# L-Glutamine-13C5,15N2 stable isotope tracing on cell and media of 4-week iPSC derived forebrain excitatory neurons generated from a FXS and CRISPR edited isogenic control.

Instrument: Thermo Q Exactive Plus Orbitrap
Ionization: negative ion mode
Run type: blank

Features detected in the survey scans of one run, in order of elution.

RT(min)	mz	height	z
11.43	95.060	1.3e5	-
11.43	230.068	1.3e5	-
11.43	239.105	1.2e5	-
11.43	192.077	1.2e5	-
11.43	246.100	1.2e5	-
11.43	223.073	1.2e5	-
11.43	244.084	1.1e5	-
11.43	224.094	1.1e5	-
11.43	253.085	1.1e5	-
11.43	267.100	1.1e5	-
11.43	257.116	1.0e5	-
11.43	252.100	1.0e5	-
11.43	119.034	9.9e4	-
11.43	264.100	9.8e4	-
11.43	194.056	9.2e4	-
11.43	256.084	9.1e4	-
11.43	273.111	8.7e4	-
11.43	251.105	8.7e4	-
11.43	231.089	8.6e4	-
11.43	199.098	8.5e4	-
11.43	282.111	8.4e4	-
11.43	227.105	8.4e4	-
11.43	259.095	8.3e4	-
11.43	271.095	8.3e4	-
11.43	235.083	8.2e4	-
11.43	249.089	8.1e4	-
11.43	242.068	8.1e4	-
11.43	141.018	7.9e4	-
11.43	226.109	7.8e4	-
11.43	281.116	7.8e4	-
11.43	229.073	7.7e4	-
11.43	234.100	7.3e4	-
11.43	254.105	7.2e4	-
11.43	294.111	7.2e4	-
11.43	238.073	7.0e4	-
11.43	266.116	7.0e4	-
11.43	231.100	7.0e4	-
11.43	257.079	6.9e4	-
11.43	245.116	6.7e4	-
11.43	253.121	6.7e4	-
